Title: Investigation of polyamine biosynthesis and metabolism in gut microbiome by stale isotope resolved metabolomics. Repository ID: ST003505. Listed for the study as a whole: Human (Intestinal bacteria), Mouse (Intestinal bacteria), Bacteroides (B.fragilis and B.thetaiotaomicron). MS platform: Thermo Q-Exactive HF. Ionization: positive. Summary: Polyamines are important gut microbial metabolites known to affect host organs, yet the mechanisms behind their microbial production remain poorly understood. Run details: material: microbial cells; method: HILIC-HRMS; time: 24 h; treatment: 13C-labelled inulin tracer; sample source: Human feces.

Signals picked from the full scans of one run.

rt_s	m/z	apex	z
358	221.0917	8.4e5	-
358	157.0759	6.5e5	-
358	152.0737	6.4e5	-
358	219.0761	5.3e5	1
358	178.0619	4.9e5	1
358	154.0721	3.7e5	-
358	70.0658	3.6e5	-
358	237.0866	3.4e5	-
358	118.0653	2.1e5	-
359	130.0498	2.5e6	-
359	103.1313	1.4e6	-
359	208.1070	2.1e5	-
359	152.0565	2.0e6	-
359	409.1865	4.9e5	1
359	206.0943	2.4e5	-
360	393.2237	2.9e5	-
361	252.1087	1.3e6	1
361	223.6249	8.1e5	-
361	70.0658	3.7e5	-
361	144.1018	3.6e5	-
361	205.1072	2.8e5	-
361	275.1548	2.1e5	-
362	446.2426	1.3e6	-
362	133.0858	7.4e5	-
363	447.2462	2.9e5	-
364	138.0548	8.4e5	-
365	133.0858	1.0e6	-
366	296.2581	2.0e5	-
366	80.0501	1.5e6	-
368	70.0658	3.0e5	-
368	138.0548	1.6e6	-
368	280.1041	4.2e5	-
368	628.3113	5.9e5	-
370	152.0737	6.0e5	-
370	70.0658	3.4e5	-
370	118.0818	2.2e5	-
371	294.1809	3.0e5	-
372	402.2705	2.3e5	-
373	138.0548	1.6e6	-
373	157.0970	8.5e5	1
373	130.1590	7.1e5	1
373	145.0783	6.0e5	-
373	152.0737	6.0e5	-
373	199.0712	5.8e5	1
373	73.0655	2.1e6	1
373	216.0976	1.8e6	1
373	153.0770	6.1e5	-
373	186.1851	5.0e5	-
373	70.0658	5.0e5	-
373	151.0703	2.5e5	-
373	176.0552	2.0e5	-
374	74.0971	2.2e6	-
374	133.0858	1.6e6	-
374	236.1489	8.4e5	1
374	88.1126	6.5e5	-
374	227.6545	5.3e5	2
374	86.0969	4.3e5	-
374	118.0820	4.3e5	-
374	432.2812	2.2e5	-
375	80.0500	1.5e6	-
376	454.3018	3.1e5	1
377	130.0498	2.2e6	-
377	150.0582	5.5e5	-
377	132.1018	1.1e6	-
377	106.0775	8.9e5	-
377	322.1869	4.5e5	-
377	80.0500	1.5e6	-
377	118.0818	3.5e5	-
378	119.0899	2.0e6	-
379	80.0501	2.3e6	-
379	130.0498	2.3e6	-
379	103.1314	1.6e6	-
380	70.0658	4.9e5	-
380	103.1312	8.8e5	1
380	182.0811	6.6e5	-
380	284.1350	3.9e5	-
380	395.2283	3.4e5	-
380	195.1289	3.1e5	2
380	274.0917	2.7e5	-
380	204.0865	2.3e5	-
380	333.2401	2.1e5	-
381	106.0776	2.0e6	1
381	118.0820	4.8e5	-
382	162.1123	2.9e6	1
382	136.0214	1.9e6	-
382	200.1756	1.9e6	-
382	148.0425	1.8e6	-
382	202.1823	1.8e6	-
382	132.1019	1.6e6	-
382	203.1024	1.2e6	-
382	194.0845	7.6e5	1
382	150.0582	7.6e5	-
382	70.0659	7.3e5	-
382	117.0741	7.1e5	-
382	230.1132	6.1e5	1
382	204.1890	5.6e5	-
382	206.1957	4.1e5	-
382	239.1387	3.5e5	-
382	205.1923	3.1e5	-
382	207.1990	2.7e5	-
382	145.0971	2.7e5	-
382	186.0760	2.2e5	-
382	118.0515	2.2e5	-
382	118.0823	4.6e5	-
385	130.0499	2.6e6	-
385	103.1313	2.3e6	-
385	132.1019	1.5e6	1
385	205.1092	9.9e5	-
385	118.0899	9.3e5	-
385	118.0820	7.9e5	-
385	84.0449	5.7e5	-
385	152.0737	5.7e5	-
385	133.1335	5.6e5	-
385	118.1200	4.7e5	-
385	119.0835	4.2e5	-
385	87.0445	2.9e5	-
385	201.1789	2.8e5	-
385	203.1857	2.4e5	-
385	118.0765	2.1e5	-
385	243.6593	2.0e5	-
386	331.2335	1.7e6	-
386	389.2500	8.3e5	1
387	112.0508	2.7e6	-
387	80.0501	2.1e6	-
387	485.3077	1.2e6	1
387	359.2395	9.2e5	-
387	243.1574	7.0e5	-
387	630.3234	3.0e5	-
387	332.2370	2.9e5	-
387	247.1285	2.9e5	-
387	261.1998	2.8e5	-
387	362.2487	2.3e5	-
387	437.2503	2.1e5	-
390	130.0498	2.5e6	-
390	148.0425	1.1e6	-
390	146.1538	3.8e5	-
390	119.0834	2.9e5	-
390	492.1944	2.6e5	-
391	70.0658	1.6e6	-
391	487.1778	7.0e5	1
392	104.0709	2.3e6	-
392	260.1965	1.9e6	-
392	132.1018	1.2e6	-
392	249.1092	1.1e6	-
392	175.1076	1.0e6	-
392	118.0820	9.1e5	-
392	118.0898	7.3e5	-
392	120.0929	5.8e5	-
392	152.0737	5.8e5	-
392	118.0518	4.6e5	-
392	251.1159	3.9e5	1
392	118.0920	3.7e5	-
392	76.0948	3.4e5	-
392	118.1227	2.4e5	-
392	248.1059	2.3e5	-
392	361.2441	7.4e5	-
393	70.0658	1.1e6	-
395	73.0654	2.7e6	1
395	70.0658	2.3e6	-
395	122.0997	8.0e5	-
395	123.1031	6.9e5	-
395	119.0834	5.6e5	-
395	99.0808	3.0e5	-
395	86.0969	2.9e5	-
396	430.2442	2.2e5	-
399	136.0214	2.0e6	-
399	170.0922	5.8e5	-
399	118.0828	4.0e5	-
399	116.0663	3.4e5	-
399	146.0269	2.8e5	-
399	80.0500	1.9e6	-
400	130.0498	2.9e6	-
400	288.2025	1.5e6	1
400	243.1084	7.3e5	1
401	103.1313	2.4e6	-
401	136.0214	2.3e6	-
401	73.0654	2.3e6	1
401	127.1229	1.8e6	1
401	73.0848	1.1e6	-
401	160.0966	1.0e6	-
401	149.9773	6.4e5	-
401	84.0813	6.2e5	-
401	116.0664	6.1e5	-
401	152.0736	5.9e5	-
401	118.0822	5.8e5	1
401	153.0770	5.3e5	-
401	156.0766	5.2e5	-
401	143.1065	5.0e5	-
401	192.0322	5.0e5	-
401	159.0650	4.7e5	-
401	145.1221	4.5e5	-
401	131.1363	4.0e5	-
401	118.0518	3.4e5	-
401	186.1599	3.3e5	-
401	132.1396	2.9e5	-
401	163.0534	2.6e5	-
401	128.1070	2.4e5	-
401	137.1323	2.0e5	-
401	120.0655	2.0e5	-
401	151.9744	2.0e5	-
